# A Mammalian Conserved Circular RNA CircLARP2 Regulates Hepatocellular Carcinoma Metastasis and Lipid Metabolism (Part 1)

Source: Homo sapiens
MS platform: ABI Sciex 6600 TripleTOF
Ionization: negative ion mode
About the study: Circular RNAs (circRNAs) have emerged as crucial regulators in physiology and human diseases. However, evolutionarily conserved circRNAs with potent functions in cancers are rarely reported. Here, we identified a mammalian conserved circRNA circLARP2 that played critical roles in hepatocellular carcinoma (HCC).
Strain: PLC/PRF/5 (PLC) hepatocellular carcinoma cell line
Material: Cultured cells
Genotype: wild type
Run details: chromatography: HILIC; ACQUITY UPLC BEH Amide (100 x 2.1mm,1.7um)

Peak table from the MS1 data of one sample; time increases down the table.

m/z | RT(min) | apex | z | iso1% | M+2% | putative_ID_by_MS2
1246.7688 | 12.39 | 4.9e6 | 1 | 68 | 30 |
708.6175 | 12.39 | 2.1e6 | 1 | 49 | 15 |
804.5940 | 12.40 | 9.2e6 | 1 | 50 | 15 | C47H83NO7P-
818.6306 | 12.42 | 3.0e7 | 1 | 50 | 15 |
758.6099 | 12.42 | 2.3e6 | 1 | 46 | 12 | C43H85NO7P-
770.5731 | 12.44 | 1.3e7 | 1 | 46 | 13 | PE 38:2, C43H82NO8P [M-H]-
1106.7605 | 12.44 | 3.3e6 | 1 | 66 | 24 |
1152.7665 | 12.45 | 2.1e7 | 1 | 67 | 26 | C59H110NO20-
1220.7505 | 12.45 | 2.1e6 | 1 | 69 | 29 |
894.6625 | 12.47 | 3.0e6 | 1 | 60 | 18 |
868.6470 | 12.47 | 2.2e6 | 1 | 53 | - |
886.6182 | 12.47 | 1.9e6 | 1 | 54 | 14 |
624.5594 | 12.50 | 2.0e6 | 1 | 44 | 11 |
770.5346 | 12.52 | 1.6e6 | 1 | 48 | 14 |
702.5469 | 12.54 | 1.7e7 | 1 | 43 | 10 | C39H77NO7P-
844.6458 | 12.56 | 6.8e6 | 1 | 44 | - |
840.6600 | 12.56 | 5.4e6 | 1 | 53 | 16 | C48H90NO10-
796.5507 | 12.57 | 7.0e6 | 1 | 48 | 13 |
758.5732 | 12.57 | 4.9e6 | 1 | 52 | 14 |
755.5815 | 12.57 | 4.7e6 | - | - | - |
872.6863 | 12.57 | 3.0e6 | 1 | 57 | 17 |
1458.1314 | 12.59 | 2.6e6 | 1 | 95 | 43 |
728.5627 | 12.61 | 1.2e8 | 1 | 46 | 12 | C41H80NO7P [M-H]-
804.5869 | 12.61 | 1.6e6 | - | - | - |
778.5784 | 12.62 | 5.4e6 | 1 | 55 | - | C45H82NO7P [M-H]-
1084.7162 | 12.62 | 2.0e6 | 1 | 72 | 23 |
1700.2924 | 12.62 | 2.0e6 | 1 | 99 | 65 |
1016.7288 | 12.66 | 4.8e7 | 1 | 62 | 22 | C55H102NO15-
970.7232 | 12.66 | 1.4e7 | 1 | 62 | 20 |
1541.2412 | 12.66 | 3.1e6 | 1 | 97 | 51 |
857.6783 | 12.70 | 3.6e8 | 1 | 55 | 16 | SM 42:2;O2, C47H93N2O6P [M+HCOO]-
797.6567 | 12.70 | 3.5e7 | 1 | 50 | 15 |
1670.3578 | 12.70 | 1.3e7 | 1 | 105 | 62 |
990.7130 | 12.72 | 1.5e7 | 1 | 69 | 22 | C53H100NO15-
944.7070 | 12.72 | 5.0e6 | 1 | 56 | 18 |
1644.3425 | 12.75 | 4.9e6 | 1 | 107 | 53 |
754.5783 | 12.77 | 9.9e6 | 1 | 55 | 15 | C43H81NO7P-
1180.7970 | 12.77 | 1.6e6 | 1 | 64 | 25 | C61H114NO20-
831.6628 | 12.79 | 1.1e8 | 1 | 52 | 15 |
771.6409 | 12.79 | 1.3e7 | 1 | 48 | 12 |
886.6572 | 12.79 | 9.6e6 | 1 | 55 | 16 | PC 40:2, C48H92NO8P [M+HCOO]-
1618.3266 | 12.79 | 1.7e6 | 1 | 118 | 59 |
860.6415 | 12.80 | 1.2e7 | 1 | 54 | 17 | C46H90NO8P [M+HCOO]-
780.5940 | 12.80 | 2.1e6 | 1 | 50 | 17 | C45H84NO7P [M-H]-
899.6503 | 12.82 | 4.9e6 | 1 | 52 | 14 |
883.6942 | 12.84 | 2.2e6 | 1 | 55 | 17 | SM 44:3;O2, C49H95N2O6P [M+HCOO]-
912.6735 | 12.87 | 2.7e6 | 1 | 54 | 20 | PC 42:3, C50H94NO8P [M+HCOO]-
1192.7981 | 12.89 | 2.2e6 | 1 | 65 | 23 | C62H114NO20-
925.6662 | 12.94 | 6.6e6 | 1 | 58 | - |
769.6257 | 12.94 | 1.5e6 | 1 | 48 | - |
1166.7824 | 12.96 | 7.6e6 | 1 | 71 | 28 |
993.6540 | 12.96 | 1.5e6 | 1 | 59 | 17 |
1018.7445 | 13.03 | 2.7e6 | 1 | 64 | 23 |
654.5624 | 13.03 | 1.7e6 | - | - | - |
664.5910 | 13.05 | 2.3e7 | 1 | 46 | 11 | C41H78NO5-
618.5850 | 13.05 | 3.6e6 | 1 | 47 | - | C40H76NO3-
655.5656 | 13.05 | 1.5e6 | 1 | 50 | 22 |
798.6050 | 13.06 | 5.2e6 | 1 | 53 | 16 | PE 40:2, C45H86NO8P [M-H]-
854.6756 | 13.08 | 1.2e8 | 1 | 57 | 17 | C49H92NO10-
808.6699 | 13.08 | 2.3e7 | 1 | 56 | 16 |
638.5751 | 13.08 | 1.8e7 | 1 | 46 | 9 |
922.6632 | 13.08 | 7.0e6 | 1 | 54 | 17 |
848.6194 | 13.08 | 3.9e6 | 1 | 58 | 18 | PE 44:5, C49H88NO8P [M-H]-
592.5694 | 13.08 | 2.9e6 | 1 | 42 | 11 |
845.6480 | 13.08 | 2.7e6 | 1 | 75 | 40 |
871.6608 | 13.08 | 2.6e6 | 1 | 49 | 16 |
992.7288 | 13.08 | 1.5e6 | 1 | 65 | 21 |
772.5890 | 13.10 | 7.1e6 | 1 | 47 | 14 |
799.6725 | 13.12 | 2.2e6 | 1 | 52 | 12 | C46H93N2O6P [M-H]-
859.6934 | 13.13 | 2.1e7 | 1 | 52 | 16 |
927.6817 | 13.13 | 1.5e6 | 1 | 55 | 15 |
690.6067 | 13.15 | 5.8e7 | 1 | 48 | 12 | C43H80NO5-
828.6602 | 13.15 | 5.7e7 | 1 | 54 | 15 |
782.6543 | 13.15 | 1.3e7 | 1 | 49 | 13 |
1383.8774 | 13.15 | 1.3e7 | 1 | 76 | 33 |
644.6010 | 13.15 | 7.8e6 | 1 | 49 | 11 | C42H78NO3-
822.6047 | 13.15 | 3.2e6 | 1 | 56 | 29 | PE 42:4, C47H86NO8P [M-H]-
707.5970 | 13.15 | 2.9e6 | 1 | 46 | 13 |
742.5781 | 13.15 | 2.3e6 | - | - | - |
1451.8649 | 13.15 | 1.8e6 | 1 | 87 | 38 |
896.6462 | 13.17 | 3.3e6 | 1 | 52 | 16 |
680.5779 | 13.17 | 3.1e6 | 1 | 66 | 36 |
818.6318 | 13.17 | 2.2e6 | 1 | 55 | 41 | C46H89ClNO8-
1030.7447 | 13.17 | 2.0e6 | 1 | 70 | 27 | C56H104NO15-
804.5809 | 13.17 | 1.8e6 | 1 | 62 | 9 | PC 34:1, C42H82NO8P [M+HCOO]-
758.5945 | 13.17 | 1.8e6 | 1 | 44 | 11 |
833.6786 | 13.18 | 8.2e6 | 1 | 56 | 16 | SM 40:0;O2, C45H93N2O6P [M+HCOO]-
1337.8719 | 13.18 | 3.5e6 | 1 | 75 | 33 |
664.5911 | 13.22 | 2.0e7 | 1 | 46 | 11 | C41H78NO5-
618.5851 | 13.22 | 3.3e6 | 1 | 42 | 11 | C40H76NO3-
654.5624 | 13.22 | 1.6e6 | - | - | - |
1004.7292 | 13.23 | 9.2e6 | 1 | 62 | 22 | C54H102NO15-
958.7232 | 13.23 | 3.2e6 | 1 | 63 | 19 |
939.6840 | 13.23 | 1.6e6 | 1 | 50 | 21 |
871.6956 | 13.25 | 1.1e7 | 1 | 58 | 18 |
844.6473 | 13.29 | 4.6e6 | - | - | - | C46H90NO7P [M+HCOO]-
870.6630 | 13.29 | 1.6e6 | - | - | - |
845.6792 | 13.32 | 4.8e7 | 1 | 55 | 16 | SM 41:1;O2, C46H93N2O6P [M+HCOO]-
913.6672 | 13.32 | 6.1e6 | 1 | 52 | 16 |
785.6571 | 13.32 | 5.6e6 | 1 | 49 | 13 |
830.6104 | 13.34 | 1.7e6 | 1 | 58 | 29 | C49H86NO7P [M-H]-
1221.8244 | 13.37 | 1.1e7 | 1 | 72 | 29 | C63H117N2O20-
1175.8193 | 13.37 | 5.1e6 | 1 | 68 | 28 |
1289.8120 | 13.37 | 1.8e6 | 1 | 73 | 29 | C64H118N2NaO22-
1206.8143 | 13.39 | 4.1e6 | 1 | 75 | 30 | C63H116NO20-
666.6068 | 13.42 | 3.9e6 | 1 | 49 | 14 |
820.6470 | 13.42 | 1.8e6 | 1 | 46 | 14 |
1180.7979 | 13.46 | 8.8e7 | 1 | 69 | 28 | C61H114NO20-
1134.7922 | 13.46 | 1.3e7 | 1 | 67 | 25 |
856.6911 | 13.46 | 5.6e6 | 1 | 61 | 17 | C49H94NO10-
640.5909 | 13.46 | 5.0e6 | 1 | 46 | 11 | C39H78NO5-
1248.7851 | 13.48 | 1.1e7 | 1 | 68 | 30 |
1170.7694 | 13.50 | 2.5e6 | 1 | 71 | 57 |
1316.7732 | 13.50 | 1.9e6 | 1 | 77 | 29 |
710.6333 | 13.51 | 5.5e6 | 1 | 48 | 13 | C43H84NO6-
846.6614 | 13.51 | 4.2e6 | 1 | 58 | 19 |
830.6760 | 13.51 | 3.5e6 | 1 | 51 | 14 | C47H92NO10-
664.6273 | 13.51 | 1.6e6 | 1 | 42 | 13 |
695.5971 | 13.53 | 2.1e6 | 1 | 40 | 10 |
896.6784 | 13.53 | 1.5e6 | 1 | 57 | 18 |
678.6067 | 13.55 | 2.3e7 | 1 | 47 | 12 | C42H80NO5-
632.6010 | 13.55 | 3.2e6 | 1 | 44 | 12 | C41H78NO3-
668.5783 | 13.56 | 2.9e6 | 1 | 60 | 40 |
868.6918 | 13.60 | 4.0e6 | 1 | 59 | 17 |
824.5821 | 13.62 | 2.1e6 | 1 | 47 | 14 |
756.5942 | 13.64 | 1.1e7 | 1 | 50 | 14 |
652.5911 | 13.64 | 8.7e6 | 1 | 45 | 10 |
642.5624 | 13.64 | 1.5e6 | 1 | 41 | 30 |
1044.7608 | 13.65 | 5.1e6 | 1 | 66 | 24 |
910.6634 | 13.67 | 3.0e6 | 1 | 55 | 19 |
832.6489 | 13.67 | 2.2e6 | 1 | 55 | 42 |
998.7553 | 13.67 | 1.5e6 | 1 | 62 | 24 |
842.6760 | 13.69 | 2.8e7 | 1 | 53 | 16 | C48H92NO10-
796.6704 | 13.69 | 5.7e6 | 1 | 57 | 16 |
874.7026 | 13.69 | 5.2e6 | 1 | 58 | 18 | C49H96NO11-
828.6969 | 13.69 | 1.6e6 | 1 | 56 | 18 |
1154.7204 | 13.70 | 1.5e6 | 1 | 57 | 22 |
1086.7324 | 13.72 | 1.1e7 | 1 | 66 | 25 |
1008.7166 | 13.72 | 2.5e6 | 1 | 66 | 50 |
1018.7450 | 13.74 | 1.1e8 | 1 | 62 | 22 | C55H104NO15-
972.7389 | 13.74 | 3.3e7 | 1 | 59 | 19 |
678.6068 | 13.74 | 8.3e6 | 1 | 46 | 12 | C42H80NO5-
885.7101 | 13.76 | 1.1e7 | 1 | 59 | 18 | C50H98N2O8P-
914.6893 | 13.76 | 8.6e6 | 1 | 57 | 18 | PC 42:2, C50H96NO8P [M+HCOO]-
888.6737 | 13.77 | 2.9e6 | 1 | 64 | 22 | PC 40:1, C48H94NO8P [M+HCOO]-
782.6099 | 13.77 | 2.7e6 | 1 | 55 | 16 | C45H86NO7P [M-H]-
1194.8143 | 13.77 | 1.5e6 | 1 | 71 | - | C62H116NO20-
799.6726 | 13.83 | 3.1e7 | 1 | 51 | 14 |
859.6942 | 13.84 | 2.8e8 | 1 | 55 | 16 |
1674.3897 | 13.84 | 1.0e7 | 1 | 113 | 61 |
927.6820 | 13.89 | 1.1e7 | 1 | 57 | 17 |
989.6530 | 13.91 | 1.5e6 | 1 | 49 | 19 |
995.6693 | 13.95 | 2.5e6 | 1 | 57 | 18 |
680.6226 | 13.95 | 1.9e6 | 1 | 51 | - | C42H82NO5-
1194.8145 | 13.97 | 2.0e6 | 1 | 67 | 28 |
682.5941 | 14.05 | 8.9e6 | 1 | 50 | 35 |
676.6275 | 14.05 | 3.3e6 | 1 | 51 | 14 |
826.6367 | 14.05 | 3.0e6 | 1 | 53 | 16 | PE 42:2, C47H90NO8P [M-H]-
1032.7606 | 14.05 | 2.6e6 | 1 | 61 | 24 | C56H106NO15-
692.6225 | 14.07 | 1.9e8 | 1 | 48 | 12 | C43H82NO5-
646.6168 | 14.07 | 2.6e7 | 1 | 46 | 11 | C42H80NO3-
709.6128 | 14.07 | 4.0e6 | 1 | 44 | 13 |
760.6103 | 14.07 | 3.5e6 | 1 | 51 | 14 |
1020.7605 | 14.07 | 2.6e6 | 1 | 65 | 24 | C55H106NO15-
1340.2457 | 14.07 | 2.6e6 | 1 | 87 | 47 |
882.7074 | 14.09 | 5.9e6 | 1 | 61 | 20 | C51H96NO10-
800.6210 | 14.12 | 3.3e6 | 1 | 49 | 16 | C45H87NO8P-
666.6069 | 14.15 | 8.4e7 | 1 | 46 | 11 | C41H80NO5-
620.6009 | 14.15 | 1.2e7 | 1 | 45 | 11 |
850.6360 | 14.15 | 4.3e6 | 1 | 50 | 18 |
656.5782 | 14.15 | 3.6e6 | 1 | 42 | 32 |
856.6916 | 14.17 | 1.8e8 | 1 | 55 | 17 | C49H94NO10-
810.6859 | 14.18 | 3.5e7 | 1 | 54 | 15 | C48H92NO8-
924.6790 | 14.18 | 1.1e7 | 1 | 61 | 18 |
846.6629 | 14.18 | 6.0e6 | 1 | 52 | 39 |
1668.3849 | 14.18 | 3.5e6 | 1 | 121 | 70 |
718.6382 | 14.18 | 2.5e6 | 1 | 44 | 15 | C45H84NO5-
873.6756 | 14.20 | 1.9e6 | 1 | 70 | - |
861.7093 | 14.23 | 7.9e6 | 1 | 51 | 16 | SM 42:0;O2, C47H97N2O6P [M+HCOO]-
1032.7605 | 14.23 | 2.7e6 | 1 | 62 | 26 | C56H106NO15-
992.6663 | 14.23 | 1.7e6 | 1 | 55 | 19 |
709.6130 | 14.25 | 3.4e6 | 1 | 44 | 10 |
760.6104 | 14.27 | 2.2e6 | 1 | 47 | - |
682.5940 | 14.29 | 6.4e6 | - | - | - |
873.7124 | 14.36 | 6.5e6 | 1 | 54 | 17 |
941.7003 | 14.36 | 1.6e6 | 1 | 55 | 16 |
1208.8308 | 14.41 | 3.2e6 | 1 | 73 | 30 | C63H118NO20-
694.6382 | 14.43 | 1.1e7 | 1 | 47 | 12 | C43H84NO5-
684.6112 | 14.43 | 2.1e6 | 1 | 58 | 43 |
870.7077 | 14.48 | 4.9e6 | 1 | 57 | 17 | C50H96NO10-
668.6229 | 14.50 | 7.3e6 | 1 | 46 | 11 | C41H82NO5-
874.6928 | 14.50 | 2.0e6 | 1 | 63 | 19 |
658.5942 | 14.50 | 1.7e6 | 1 | 43 | 34 |
858.7085 | 14.52 | 3.7e6 | - | - | - |
706.6387 | 14.57 | 7.4e6 | 1 | 51 | 14 | C44H84NO5-
696.6101 | 14.57 | 2.1e6 | - | - | - |
712.6494 | 14.59 | 1.8e6 | 1 | 49 | 12 | C43H86NO6-
680.6226 | 14.64 | 3.8e7 | 1 | 48 | 12 | C42H82NO5-
670.5942 | 14.64 | 6.9e6 | 1 | 48 | 37 |
634.6169 | 14.64 | 5.6e6 | 1 | 48 | 10 | C41H80NO3-
697.6130 | 14.64 | 2.7e6 | 1 | 46 | - |
784.6260 | 14.64 | 2.1e6 | 1 | 52 | 16 | C45H87NO7P-
870.7076 | 14.66 | 5.2e6 | 1 | 61 | 18 | C50H96NO10-
748.6102 | 14.66 | 1.8e6 | 1 | 50 | 12 |
1046.7769 | 14.70 | 4.9e6 | 1 | 65 | 26 |
1000.7712 | 14.70 | 1.5e6 | 1 | 66 | 23 |
942.7210 | 14.71 | 3.3e6 | 1 | 60 | 20 | PC 44:2, C52H100NO8P [M+HCOO]-
242.9442 | 14.78 | 1.5e6 | - | - | - |
916.7053 | 14.80 | 5.6e6 | 1 | 56 | 19 | PC 42:1, C50H98NO8P [M+HCOO]-
887.7263 | 14.84 | 5.5e6 | 1 | 57 | 17 | C50H100N2O8P-
682.6385 | 15.00 | 1.6e6 | 1 | 49 | 12 |
720.6543 | 15.04 | 7.9e6 | 1 | 49 | 14 | C45H86NO5-
710.6258 | 15.04 | 2.0e6 | - | - | - |
828.6521 | 15.05 | 4.4e6 | 1 | 50 | 14 |
684.6095 | 15.11 | 1.2e7 | 1 | 50 | 35 |
884.7230 | 15.11 | 8.2e6 | 1 | 60 | 18 | C51H98NO10-
678.6435 | 15.11 | 3.9e6 | 1 | 47 | 13 |
838.7176 | 15.11 | 1.6e6 | 1 | 58 | 16 | C50H97NO8 [M-H]-
694.6381 | 15.12 | 1.9e8 | 1 | 49 | 12 | C43H84NO5-
648.6323 | 15.12 | 2.7e7 | 1 | 47 | 12 |
711.6283 | 15.12 | 5.4e6 | 1 | 44 | 13 |
762.6258 | 15.12 | 4.1e6 | 1 | 50 | 14 |
1344.2770 | 15.12 | 3.9e6 | 1 | 92 | 48 |
808.6158 | 15.12 | 1.8e6 | 1 | 66 | 24 |
687.6106 | 15.16 | 2.0e6 | 1 | 25 | - |
708.6543 | 15.41 | 6.0e6 | 1 | 49 | 13 | C44H86NO5-
1343.9078 | 15.42 | 2.6e6 | 1 | 82 | 38 |
696.6541 | 15.44 | 6.0e6 | 1 | 48 | 12 | C43H86NO5-
686.6259 | 15.44 | 2.0e6 | 1 | 45 | 36 |
1369.9230 | 15.51 | 4.2e6 | 1 | 82 | 38 |
708.6542 | 15.57 | 6.5e6 | 1 | 50 | 14 | C44H86NO5-
698.6256 | 15.57 | 2.5e6 | 1 | 49 | 37 |
1395.9387 | 15.62 | 3.4e6 | 1 | 87 | 40 |
985.7996 | 15.64 | 1.6e6 | 1 | 66 | 19 |
944.7364 | 15.66 | 1.7e6 | 1 | 58 | 19 | PC 44:1, C52H102NO8P [M+HCOO]-
1011.8154 | 15.67 | 2.3e6 | 1 | 64 | 21 |
680.6590 | 15.86 | 4.9e6 | 1 | 49 | 12 |
722.6695 | 15.93 | 5.0e6 | 1 | 53 | 13 | C45H88NO5-
1345.9221 | 15.93 | 3.4e6 | 1 | 79 | 34 |
712.6408 | 15.93 | 2.1e6 | 1 | 45 | 35 |
1422.9549 | 15.93 | 1.6e6 | - | - | - |
1393.9194 | 15.95 | 4.1e6 | 1 | 86 | 44 |
1371.9371 | 15.96 | 2.0e7 | 1 | 82 | 37 |
1447.9649 | 16.00 | 2.0e6 | 1 | 84 | - |
1397.9525 | 16.04 | 2.5e7 | 1 | 87 | 41 |
1419.9348 | 16.04 | 4.5e6 | 1 | 89 | 54 |
1423.9687 | 16.11 | 1.5e7 | 1 | 85 | 39 |
1445.9510 | 16.11 | 2.8e6 | 1 | 90 | - |
1385.9535 | 16.18 | 6.2e6 | 1 | 87 | 40 |
1449.9851 | 16.18 | 4.7e6 | 1 | 85 | - |
1411.9693 | 16.25 | 6.1e6 | 1 | 86 | 40 |
1013.8306 | 16.25 | 3.5e6 | 1 | 66 | 22 |
1437.9877 | 16.31 | 2.0e6 | 1 | 89 | 42 |
1347.9373 | 16.34 | 1.9e6 | 1 | 83 | 38 |
1373.9531 | 16.36 | 1.0e7 | 1 | 83 | 38 |
1421.9507 | 16.36 | 4.9e6 | 1 | 87 | - |
1399.9683 | 16.38 | 4.7e7 | 1 | 87 | 39 |
1425.9838 | 16.43 | 4.1e7 | 1 | 88 | 41 |
1447.9661 | 16.45 | 4.0e6 | 1 | 94 | - |
1451.9996 | 16.50 | 1.5e7 | 1 | 91 | 41 |
1473.9821 | 16.52 | 2.0e6 | 1 | 94 | 66 |
1387.9692 | 16.55 | 3.2e6 | 1 | 82 | 37 |
1413.9849 | 16.57 | 1.1e7 | 1 | 88 | 41 |
1435.9671 | 16.57 | 2.1e6 | 1 | 85 | 46 |
1478.0171 | 16.57 | 1.6e6 | 1 | 84 | - |
1440.0005 | 16.61 | 5.8e6 | 1 | 87 | 42 |
1375.9687 | 16.70 | 5.2e6 | 1 | 81 | 38 |
1423.9666 | 16.70 | 2.3e6 | 1 | 86 | - |
1401.9841 | 16.72 | 2.0e7 | 1 | 86 | 40 |
1427.9998 | 16.73 | 3.7e7 | 1 | 88 | 41 |
1449.9818 | 16.73 | 3.7e6 | 1 | 87 | - |
1454.0152 | 16.79 | 1.8e7 | 1 | 85 | 44 |
1475.9974 | 16.80 | 2.4e6 | 1 | 91 | - |
1416.0004 | 16.88 | 3.9e6 | 1 | 85 | 41 |
1442.0159 | 16.89 | 5.1e6 | 1 | 87 | 42 |
1425.9827 | 17.00 | 2.9e6 | 1 | 85 | - |
1451.9974 | 17.00 | 2.5e6 | 1 | 86 | - |
231.9320 | 17.00 | 2.0e6 | - | - | - |
1403.9998 | 17.02 | 1.5e7 | 1 | 83 | 39 |
1430.0153 | 17.02 | 1.4e7 | 1 | 84 | 41 |
1478.0129 | 17.02 | 1.7e6 | 1 | 92 | - |
1456.0307 | 17.04 | 1.1e7 | 1 | 90 | 43 |
1121.9246 | 17.06 | 1.7e6 | 1 | 70 | 29 |
1095.9088 | 17.07 | 3.3e6 | 1 | 74 | 28 |
1069.8931 | 17.07 | 1.5e6 | 1 | 75 | 27 |
1123.9405 | 17.38 | 2.7e6 | 1 | 74 | 28 |
1097.9246 | 17.40 | 2.6e6 | 1 | 75 | 26 |
235.9267 | 17.51 | 2.2e6 | - | - | - |
903.7693 | 17.58 | 3.1e6 | 1 | 61 | 21 |
929.7850 | 17.58 | 2.5e6 | 1 | 65 | 22 |
206.9729 | 17.58 | 1.5e6 | 1 | 5 | 2 |
316.9492 | 21.26 | 6.2e6 | 1 | 6 | 2 |
384.9371 | 21.26 | 4.7e6 | 1 | 7 | 3 |
248.9614 | 21.26 | 4.6e6 | 1 | 5 | 2 |
452.9249 | 21.26 | 4.2e6 | 1 | 8 | 3 |
520.9125 | 21.26 | 3.6e6 | 1 | 10 | 4 |
588.9003 | 21.26 | 3.0e6 | 1 | 11 | 5 |
656.8882 | 21.26 | 2.0e6 | 1 | 14 | 6 |
724.8761 | 21.26 | 1.7e6 | 1 | 13 | 4 |
